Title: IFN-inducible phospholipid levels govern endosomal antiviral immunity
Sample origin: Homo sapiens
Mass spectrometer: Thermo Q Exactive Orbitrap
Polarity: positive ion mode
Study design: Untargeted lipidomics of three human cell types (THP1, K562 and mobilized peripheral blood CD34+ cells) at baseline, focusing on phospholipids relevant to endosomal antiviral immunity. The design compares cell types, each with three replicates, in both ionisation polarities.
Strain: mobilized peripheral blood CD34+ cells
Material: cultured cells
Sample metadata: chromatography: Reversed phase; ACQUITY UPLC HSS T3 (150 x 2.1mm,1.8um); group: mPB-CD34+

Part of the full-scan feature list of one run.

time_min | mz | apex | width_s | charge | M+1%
7.98 | 418.988 | 6.1e3 | 4 | - | -
8.00 | 516.356 | 2.5e4 | 5 | - | -
8.00 | 235.228 | 2.2e4 | 87 | - | -
8.00 | 329.242 | 1.9e4 | 5 | - | -
8.00 | 242.248 | 1.3e4 | 62 | - | -
8.00 | 232.145 | 7.9e3 | 14 | - | -
8.00 | 234.218 | 7.3e3 | 9 | - | -
8.00 | 216.053 | 6.5e3 | 20 | - | -
8.01 | 458.302 | 2.2e4 | 5 | - | -
8.01 | 179.176 | 8.5e3 | 77 | - | -
8.01 | 151.123 | 7.7e3 | 13 | - | -
8.01 | 225.185 | 6.5e3 | 11 | - | -
8.03 | 816.640 | 2.9e4 | 4 | 1 | 47
8.03 | 221.214 | 7.5e3 | 7 | - | -
8.04 | 134.100 | 3.6e4 | 309 | - | -
8.04 | 284.295 | 2.0e4 | 35 | - | -
8.04 | 197.210 | 8.0e3 | 9 | - | -
8.04 | 452.394 | 7.2e3 | 15 | - | -
8.04 | 127.087 | 7.1e3 | 27 | - | -
8.04 | 225.233 | 6.5e3 | 12 | - | -
8.04 | 291.190 | 6.1e3 | 9 | - | -
8.06 | 155.148 | 2.8e4 | 25 | - | -
8.06 | 423.308 | 2.1e4 | 6 | - | -
8.06 | 249.243 | 9.9e3 | 5 | - | -
8.06 | 329.316 | 9.4e3 | 23 | - | -
8.06 | 257.211 | 8.3e3 | 8 | - | -
8.06 | 168.113 | 6.8e3 | 9 | - | -
8.07 | 131.154 | 3.7e4 | 338 | - | -
8.07 | 348.367 | 9.2e3 | 21 | - | -
8.07 | 225.149 | 7.1e3 | 9 | - | -
8.09 | 772.614 | 3.5e4 | 4 | 1 | 41
8.09 | 312.362 | 2.1e4 | 43 | - | -
8.09 | 383.315 | 1.3e4 | 5 | - | -
8.09 | 169.177 | 1.0e4 | 14 | - | -
8.09 | 197.210 | 8.4e3 | 5 | - | -
8.09 | 213.185 | 6.4e3 | 7 | - | -
8.09 | 263.237 | 6.3e3 | 5 | - | -
8.09 | 299.258 | 5.7e3 | 5 | - | -
8.10 | 235.222 | 8.5e3 | 38 | - | -
8.10 | 270.243 | 8.4e3 | 18 | - | -
8.12 | 132.181 | 1.3e4 | 155 | - | -
8.12 | 132.122 | 8.7e3 | 5 | - | -
8.12 | 221.234 | 8.2e3 | 16 | - | -
8.12 | 459.351 | 6.7e3 | 14 | - | -
8.12 | 214.180 | 6.6e3 | 5 | - | -
8.12 | 219.040 | 6.0e3 | 11 | - | -
8.13 | 368.363 | 1.6e4 | 4 | - | -
8.13 | 249.264 | 1.5e4 | 71 | - | -
8.13 | 185.201 | 8.4e3 | 104 | - | -
8.13 | 293.284 | 7.9e3 | 4 | - | -
8.13 | 183.193 | 7.4e3 | 6 | - | -
8.13 | 333.335 | 6.4e3 | 16 | - | -
8.13 | 235.339 | 5.9e3 | 7 | - | -
8.15 | 332.292 | 4.2e4 | 5 | 1 | 22
8.15 | 358.368 | 1.6e4 | 9 | - | -
8.15 | 231.186 | 6.3e3 | 5 | - | -
8.16 | 728.588 | 3.2e4 | 5 | 1 | 41
8.16 | 476.306 | 8.0e3 | 61 | - | -
8.16 | 157.097 | 6.2e3 | 5 | - | -
8.18 | 397.272 | 2.0e4 | 4 | - | -
8.18 | 257.267 | 1.0e4 | 38 | - | -
8.18 | 466.275 | 8.8e3 | 4 | - | -
8.19 | 359.316 | 1.5e4 | 4 | - | -
8.19 | 341.305 | 1.5e4 | 22 | - | -
8.19 | 372.319 | 6.5e3 | 11 | - | -
8.21 | 267.280 | 8.7e3 | 12 | - | -
8.21 | 230.140 | 5.8e3 | 11 | - | -
8.22 | 132.133 | 3.1e4 | 35 | - | -
8.22 | 305.303 | 6.7e3 | 4 | - | -
8.24 | 684.562 | 2.8e4 | 5 | - | -
8.24 | 132.096 | 1.1e4 | 60 | - | -
8.24 | 132.122 | 8.9e3 | 14 | - | -
8.24 | 155.176 | 7.4e3 | 8 | - | -
8.24 | 474.267 | 6.6e3 | 16 | - | -
8.25 | 156.042 | 7.2e3 | 8 | - | -
8.25 | 614.943 | 7.1e3 | 14 | - | -
8.27 | 208.210 | 2.2e4 | 173 | - | -
8.27 | 169.177 | 1.2e4 | 23 | - | -
8.27 | 183.194 | 8.0e3 | 16 | - | -
8.27 | 221.234 | 7.8e3 | 16 | - | -
8.27 | 401.341 | 3.8e4 | 7 | 1 | 28
8.27 | 127.119 | 1.1e4 | 10 | - | -
8.27 | 299.258 | 6.6e3 | 20 | - | -
8.27 | 128.129 | 6.1e3 | 7 | - | -
8.30 | 155.148 | 3.0e4 | 21 | - | -
8.30 | 358.308 | 2.5e4 | 4 | - | -
8.30 | 319.300 | 1.8e4 | 4 | - | -
8.30 | 500.992 | 1.1e4 | 23 | - | -
8.30 | 418.989 | 9.8e3 | 16 | - | -
8.30 | 277.169 | 8.8e3 | 8 | - | -
8.30 | 285.225 | 8.0e3 | 7 | - | -
8.30 | 235.122 | 7.4e3 | 7 | - | -
8.30 | 182.165 | 6.7e3 | 21 | - | -
8.33 | 399.347 | 6.2e4 | 9 | 1 | 25
8.33 | 421.328 | 4.8e4 | 5 | 1 | 29
8.33 | 640.536 | 3.4e4 | 4 | 1 | 39
8.33 | 441.394 | 1.5e4 | 7 | - | -
8.33 | 447.346 | 7.1e3 | 14 | - | -
8.33 | 443.311 | 1.1e4 | 4 | - | -
8.33 | 132.147 | 1.0e4 | 46 | - | -
8.33 | 155.165 | 9.0e3 | 22 | - | -
8.33 | 446.236 | 7.2e3 | 23 | - | -
8.33 | 855.585 | 7.0e3 | 14 | - | -
8.36 | 132.134 | 3.4e4 | 17 | - | -
8.36 | 204.175 | 6.1e3 | 6 | - | -
8.36 | 235.226 | 2.6e4 | 266 | - | -
8.36 | 305.157 | 1.1e4 | 195 | - | -
8.36 | 187.144 | 8.7e3 | 41 | - | -
8.36 | 189.139 | 6.5e3 | 9 | - | -
8.39 | 478.389 | 9.3e4 | 5 | 1 | 28
8.39 | 209.081 | 7.7e4 | 7 | 1 | 13
8.39 | 492.405 | 5.6e4 | 5 | 1 | 32
8.39 | 191.070 | 4.4e4 | 7 | - | -
8.39 | 743.240 | 3.4e4 | 4 | - | -
8.39 | 744.241 | 2.9e4 | 4 | 1 | 60
8.39 | 167.034 | 2.6e4 | 7 | - | -
8.39 | 429.240 | 1.8e4 | 4 | - | -
8.39 | 218.191 | 8.7e3 | 20 | - | -
8.39 | 543.400 | 7.7e3 | 7 | - | -
8.39 | 226.988 | 6.8e3 | 7 | - | -
8.39 | 702.213 | 1.8e4 | 4 | - | -
8.39 | 241.216 | 1.7e4 | 629 | - | -
8.39 | 249.243 | 1.3e4 | 27 | - | -
8.39 | 231.075 | 9.8e3 | 43 | - | -
8.39 | 370.295 | 7.8e3 | 14 | - | -
8.39 | 153.091 | 7.5e3 | 4 | - | -
8.39 | 142.948 | 7.3e3 | 7 | - | -
8.42 | 357.147 | 7.8e3 | 39 | - | -
8.42 | 596.510 | 4.6e4 | 4 | 1 | 33
8.42 | 249.240 | 2.1e4 | 290 | - | -
8.42 | 265.276 | 1.3e4 | 58 | - | -
8.42 | 235.254 | 9.5e3 | 104 | - | -
8.42 | 272.185 | 8.9e3 | 59 | - | -
8.42 | 285.976 | 8.5e3 | 17 | - | -
8.42 | 195.138 | 7.8e3 | 44 | - | -
8.42 | 138.938 | 7.3e3 | 16 | - | -
8.42 | 185.129 | 6.7e3 | 12 | - | -
8.45 | 259.191 | 3.6e4 | 5 | - | -
8.45 | 301.238 | 1.8e4 | 5 | - | -
8.45 | 409.272 | 1.4e4 | 4 | - | -
8.45 | 171.102 | 6.6e3 | 4 | - | -
8.45 | 213.185 | 6.4e3 | 11 | - | -
8.45 | 429.369 | 5.1e4 | 5 | 1 | 22
8.45 | 388.342 | 4.9e4 | 5 | - | -
8.45 | 472.411 | 2.5e4 | 4 | - | -
8.45 | 458.421 | 2.2e4 | 5 | - | -
8.45 | 472.436 | 1.7e4 | 4 | - | -
8.45 | 441.334 | 1.3e4 | 4 | - | -
8.45 | 256.227 | 1.3e4 | 7 | - | -
8.45 | 241.180 | 8.8e3 | 7 | - | -
8.45 | 155.107 | 7.6e3 | 25 | - | -
8.45 | 183.194 | 7.5e3 | 4 | - | -
8.45 | 187.144 | 7.3e3 | 12 | - | -
8.45 | 614.483 | 6.6e3 | 10 | - | -
8.45 | 235.170 | 6.1e3 | 12 | - | -
8.48 | 304.900 | 8.6e3 | 48 | - | -
8.48 | 169.177 | 1.3e4 | 28 | - | -
8.48 | 239.200 | 8.5e3 | 96 | - | -
8.48 | 430.389 | 7.2e3 | 9 | - | -
8.48 | 144.102 | 6.1e3 | 12 | - | -
8.50 | 183.194 | 8.8e3 | 9 | - | -
8.50 | 204.052 | 7.7e3 | 14 | - | -
8.50 | 360.362 | 6.7e3 | 9 | - | -
8.51 | 552.484 | 4.0e4 | 5 | - | -
8.51 | 132.133 | 3.9e4 | 10 | - | -
8.51 | 170.118 | 8.6e3 | 21 | - | -
8.51 | 329.316 | 7.6e3 | 12 | - | -
8.53 | 184.889 | 8.6e3 | 16 | - | -
8.54 | 435.345 | 2.3e4 | 7 | - | -
8.54 | 413.363 | 1.6e4 | 16 | - | -
8.54 | 452.322 | 1.1e4 | 52 | - | -
8.56 | 176.165 | 6.5e3 | 4 | - | -
8.57 | 344.228 | 6.7e3 | 7 | - | -
8.57 | 153.091 | 5.6e3 | 7 | - | -
8.59 | 241.011 | 7.4e3 | 16 | - | -
8.59 | 199.026 | 7.0e3 | 5 | - | -
8.59 | 355.689 | 5.7e3 | 7 | - | -
8.60 | 132.133 | 3.2e4 | 25 | - | -
8.60 | 257.267 | 9.9e3 | 21 | - | -
8.60 | 216.091 | 8.7e3 | 9 | - | -
8.60 | 265.956 | 7.1e3 | 10 | - | -
8.62 | 405.300 | 1.2e4 | 12 | - | -
8.62 | 513.413 | 9.8e3 | 4 | - | -
8.62 | 281.295 | 9.6e3 | 7 | - | -
8.62 | 447.346 | 7.6e3 | 14 | - | -
8.62 | 371.163 | 6.2e3 | 4 | - | -
8.63 | 508.458 | 2.4e4 | 5 | - | -
8.63 | 198.199 | 9.8e3 | 6 | - | -
8.63 | 328.186 | 8.2e3 | 9 | - | -
8.63 | 235.122 | 8.2e3 | 7 | - | -
8.65 | 155.175 | 8.5e3 | 18 | - | -
8.65 | 163.075 | 7.9e3 | 50 | - | -
8.66 | 449.360 | 1.3e4 | 5 | - | -
8.66 | 384.334 | 1.3e4 | 189 | - | -
8.66 | 451.340 | 1.2e4 | 8 | - | -
8.66 | 182.165 | 7.6e3 | 23 | - | -
8.68 | 182.032 | 9.7e3 | 16 | - | -
8.69 | 902.575 | 7.5e4 | 5 | 1 | 55
8.69 | 907.531 | 4.3e4 | 4 | 1 | 46
8.69 | 625.519 | 4.0e4 | 5 | 1 | 36
8.69 | 885.549 | 2.0e4 | 4 | - | -
8.69 | 329.316 | 7.8e3 | 9 | - | -
8.69 | 165.926 | 7.7e3 | 12 | - | -
8.71 | 155.148 | 3.8e4 | 38 | - | -
8.71 | 222.040 | 8.4e3 | 21 | - | -
8.71 | 158.118 | 8.1e3 | 18 | - | -
8.71 | 388.254 | 7.8e3 | 6 | - | -
8.72 | 241.036 | 4.1e4 | 104 | - | -
8.72 | 241.123 | 1.5e4 | 122 | - | -
8.72 | 143.118 | 9.6e3 | 133 | - | -
8.72 | 192.007 | 7.9e3 | 22 | - | -
8.74 | 221.979 | 1.1e4 | 19 | - | -
8.74 | 222.065 | 7.0e3 | 6 | - | -
8.75 | 464.431 | 2.4e4 | 6 | - | -
8.77 | 312.326 | 8.1e4 | 5 | 1 | 21
8.77 | 219.054 | 1.3e4 | 108 | - | -
8.77 | 898.607 | 7.6e3 | 18 | - | -
8.78 | 132.143 | 3.6e4 | 222 | - | -
8.78 | 140.996 | 2.5e4 | 130 | - | -
8.78 | 220.971 | 1.0e4 | 46 | - | -
8.78 | 185.201 | 9.3e3 | 11 | - | -
8.78 | 187.144 | 8.2e3 | 7 | - | -
8.80 | 376.298 | 9.8e4 | 4 | 1 | 24
8.80 | 136.710 | 8.3e4 | 5 | - | -
8.80 | 136.940 | 6.4e4 | 159 | - | -
8.80 | 316.920 | 5.3e4 | 21 | - | -
8.80 | 448.979 | 5.3e4 | 125 | - | -
8.80 | 464.953 | 5.3e4 | 151 | - | -
8.80 | 366.976 | 5.3e4 | 142 | - | -
8.80 | 270.957 | 4.3e4 | 111 | - | -
8.80 | 530.982 | 4.3e4 | 14 | - | -
8.80 | 546.956 | 4.1e4 | 140 | - | -
8.80 | 382.949 | 3.9e4 | 146 | - | -
8.80 | 254.983 | 3.8e4 | 107 | - | -
8.80 | 281.952 | 3.6e4 | 102 | - | -
8.80 | 480.927 | 3.1e4 | 149 | - | -
8.80 | 236.236 | 3.1e4 | 183 | - | -
8.80 | 286.931 | 2.8e4 | 75 | - | -
8.80 | 279.148 | 2.8e4 | 134 | - | -
8.80 | 280.954 | 2.7e4 | 70 | - | -
8.80 | 562.929 | 2.7e4 | 151 | - | -
8.80 | 398.374 | 2.6e4 | 4 | - | -
8.80 | 515.008 | 2.6e4 | 146 | - | -
8.80 | 282.279 | 2.2e4 | 4 | - | -
8.80 | 385.347 | 2.2e4 | 233 | - | -
8.80 | 532.940 | 2.2e4 | 15 | - | -
8.80 | 250.251 | 2.2e4 | 142 | - | -
8.80 | 398.923 | 2.2e4 | 10 | - | -
8.80 | 302.905 | 2.2e4 | 11 | - | -
8.80 | 434.963 | 2.1e4 | 28 | - | -
8.80 | 450.937 | 2.1e4 | 137 | - | -
8.80 | 292.876 | 2.0e4 | 11 | - | -
8.80 | 135.942 | 2.0e4 | 3 | - | -
8.80 | 516.966 | 1.8e4 | 96 | - | -
8.80 | 628.959 | 1.8e4 | 41 | - | -
8.80 | 548.914 | 1.8e4 | 116 | - | -
8.80 | 134.145 | 1.7e4 | 230 | - | -
8.80 | 268.263 | 1.7e4 | 4 | - | -
8.80 | 578.903 | 1.5e4 | 209 | - | -
8.80 | 239.978 | 1.5e4 | 94 | - | -
8.80 | 169.177 | 1.5e4 | 19 | - | -
8.80 | 418.989 | 1.3e4 | 80 | - | -
8.80 | 302.945 | 1.3e4 | 123 | - | -
8.80 | 156.079 | 1.3e4 | 82 | - | -
8.80 | 332.291 | 1.3e4 | 6 | - | -
8.80 | 134.143 | 1.2e4 | 237 | - | -
8.80 | 630.917 | 1.2e4 | 13 | - | -
8.80 | 132.122 | 1.2e4 | 26 | - | -
8.80 | 168.158 | 1.2e4 | 182 | - | -
8.80 | 197.211 | 1.1e4 | 18 | - | -
8.80 | 614.942 | 1.1e4 | 19 | - | -
8.80 | 186.080 | 1.1e4 | 51 | - | -
8.80 | 183.194 | 1.1e4 | 9 | - | -
8.80 | 184.889 | 8.8e3 | 12 | - | -
8.80 | 141.121 | 8.0e3 | 9 | - | -
8.80 | 218.046 | 7.7e3 | 16 | - | -
8.81 | 697.658 | 7.0e4 | 3 | 1 | 50
8.81 | 436.310 | 5.4e4 | 4 | - | -
8.81 | 455.280 | 4.9e4 | 5 | - | -
8.81 | 454.282 | 2.9e4 | 5 | - | -
8.81 | 445.301 | 2.8e4 | 5 | - | -
8.81 | 303.305 | 2.2e4 | 4 | - | -
8.81 | 240.232 | 2.1e4 | 7 | - | -
8.81 | 520.436 | 1.9e4 | 25 | - | -
8.81 | 496.342 | 1.8e4 | 3 | - | -
8.81 | 254.248 | 1.7e4 | 5 | - | -
8.81 | 482.405 | 1.2e4 | 16 | - | -
8.81 | 570.457 | 9.6e3 | 10 | - | -
8.81 | 216.091 | 9.4e3 | 14 | - | -
8.81 | 279.112 | 9.4e3 | 14 | - | -
8.83 | 776.231 | 1.6e4 | 4 | - | -
8.83 | 281.248 | 1.3e4 | 357 | - | -
8.83 | 630.493 | 9.1e3 | 4 | - | -
8.83 | 127.130 | 8.3e3 | 35 | - | -
8.83 | 387.180 | 7.8e3 | 15 | - | -
8.83 | 441.298 | 6.9e4 | 14 | 1 | 29
8.83 | 506.421 | 2.6e4 | 14 | - | -
8.83 | 235.122 | 1.2e4 | 14 | - | -
8.83 | 177.043 | 1.1e4 | 87 | - | -
8.83 | 371.163 | 9.6e3 | 16 | - | -
8.83 | 359.241 | 9.3e3 | 47 | - | -
8.86 | 143.981 | 1.3e4 | 119 | - | -
8.86 | 195.138 | 8.2e3 | 10 | - | -
8.86 | 230.140 | 6.5e3 | 10 | - | -
8.86 | 169.164 | 1.3e4 | 59 | - | -
8.86 | 357.147 | 1.3e4 | 50 | - | -
8.86 | 259.097 | 1.0e4 | 26 | - | -
8.86 | 150.128 | 8.9e3 | 7 | - | -
8.86 | 231.075 | 7.7e3 | 9 | - | -
8.89 | 477.369 | 5.3e4 | 14 | 1 | 32
8.89 | 263.171 | 1.3e4 | 103 | - | -
8.92 | 129.130 | 8.4e3 | 37 | - | -
8.92 | 304.900 | 8.2e3 | 9 | - | -
8.92 | 141.148 | 7.3e3 | 9 | - | -
8.92 | 174.149 | 8.6e3 | 44 | - | -
8.92 | 372.347 | 7.7e3 | 7 | - | -
8.95 | 260.117 | 5.5e4 | 121 | - | -
8.95 | 199.025 | 8.6e3 | 26 | - | -
8.95 | 159.033 | 4.1e4 | 128 | - | -
8.97 | 164.128 | 9.7e3 | 16 | - | -
8.97 | 265.956 | 8.1e3 | 17 | - | -
8.97 | 153.102 | 7.4e3 | 11 | - | -
8.98 | 449.360 | 6.7e4 | 6 | 1 | 29
8.98 | 427.378 | 5.5e4 | 6 | 1 | 34
8.98 | 880.591 | 3.7e4 | 7 | 1 | 61
8.98 | 603.534 | 3.4e4 | 7 | - | -
8.98 | 885.546 | 2.8e4 | 7 | - | -
8.98 | 240.976 | 2.4e4 | 105 | - | -
8.98 | 222.005 | 2.3e4 | 112 | - | -
8.98 | 469.425 | 2.1e4 | 7 | - | -
8.98 | 577.519 | 1.7e4 | 7 | - | -
8.98 | 249.266 | 1.5e4 | 21 | - | -
8.98 | 473.265 | 1.3e4 | 86 | - | -
8.98 | 328.186 | 9.5e3 | 21 | - | -
8.98 | 199.169 | 8.8e3 | 11 | - | -
9.00 | 488.395 | 3.3e4 | 5 | - | -
9.00 | 444.404 | 1.1e4 | 7 | - | -
9.00 | 197.194 | 1.0e4 | 18 | - | -
9.00 | 262.925 | 7.6e3 | 9 | - | -
9.01 | 887.564 | 8.8e4 | 5 | 1 | 57
9.01 | 931.528 | 5.7e4 | 4 | 1 | 53
9.01 | 499.374 | 9.6e3 | 4 | - | -
9.03 | 341.305 | 9.4e3 | 28 | - | -
9.03 | 222.220 | 7.0e3 | 8 | - | -
9.04 | 675.544 | 5.3e4 | 5 | 1 | 32
9.04 | 930.607 | 1.9e4 | 7 | - | -
9.04 | 220.094 | 1.8e4 | 118 | - | -
9.04 | 141.092 | 1.5e4 | 9 | - | -
9.04 | 154.123 | 1.2e4 | 395 | - | -
9.04 | 253.216 | 1.2e4 | 456 | - | -
9.04 | 260.081 | 1.1e4 | 70 | - | -
9.04 | 235.122 | 1.0e4 | 23 | - | -
9.04 | 456.316 | 9.1e3 | 6 | - | -
9.04 | 811.559 | 8.1e3 | 14 | - | -
9.04 | 211.012 | 7.4e3 | 7 | - | -
9.04 | 175.985 | 7.3e3 | 7 | - | -
9.06 | 177.080 | 2.5e4 | 125 | - | -
9.06 | 678.506 | 1.5e4 | 4 | - | -
9.07 | 491.385 | 3.1e4 | 11 | 1 | 46
9.07 | 644.511 | 1.2e4 | 11 | - | -
9.07 | 286.970 | 9.5e3 | 7 | - | -
9.07 | 239.201 | 9.0e3 | 7 | - | -
9.07 | 191.154 | 7.9e3 | 10 | - | -
9.07 | 455.348 | 7.9e3 | 17 | - | -
9.09 | 455.313 | 2.9e4 | 12 | - | -
9.09 | 159.008 | 1.5e4 | 106 | - | -
9.09 | 438.379 | 7.2e3 | 4 | - | -
9.10 | 762.528 | 1.4e4 | 17 | - | -
9.10 | 199.949 | 1.2e4 | 69 | - | -
9.10 | 184.003 | 1.1e4 | 53 | - | -
9.10 | 163.075 | 9.0e3 | 16 | - | -
9.10 | 257.267 | 8.8e3 | 19 | - | -
9.10 | 231.075 | 8.0e3 | 7 | - | -
9.12 | 249.267 | 1.5e4 | 23 | - | -
9.12 | 155.107 | 8.7e3 | 39 | - | -
9.13 | 704.523 | 4.3e4 | 10 | 1 | 41
9.13 | 132.134 | 2.2e4 | 22 | - | -
9.13 | 701.559 | 2.0e4 | 4 | - | -
9.13 | 455.410 | 1.2e4 | 5 | - | -
9.13 | 477.391 | 1.0e4 | 5 | - | -
9.13 | 371.163 | 8.6e3 | 5 | - | -
9.13 | 225.998 | 7.3e3 | 4 | - | -
9.13 | 141.120 | 7.1e3 | 9 | - | -
9.15 | 629.550 | 2.0e4 | 9 | - | -
9.15 | 907.609 | 1.4e4 | 9 | - | -
9.15 | 483.441 | 1.3e4 | 7 | - | -
9.15 | 183.179 | 1.0e4 | 14 | - | -
9.15 | 132.181 | 9.3e3 | 18 | - | -
9.15 | 188.143 | 7.7e3 | 12 | - | -
9.16 | 479.371 | 4.5e4 | 6 | - | -
9.16 | 127.118 | 1.7e4 | 93 | - | -
9.16 | 257.211 | 1.4e4 | 7 | - | -
9.16 | 458.420 | 1.3e4 | 7 | - | -
9.16 | 474.416 | 1.2e4 | 3 | - | -
9.16 | 139.018 | 1.2e4 | 71 | - | -
9.16 | 270.002 | 1.0e4 | 19 | - | -
9.16 | 165.926 | 9.8e3 | 25 | - | -
9.18 | 203.113 | 4.5e4 | 446 | - | -
9.18 | 463.376 | 4.0e4 | 7 | 1 | 34
9.18 | 441.394 | 3.7e4 | 8 | 1 | 33
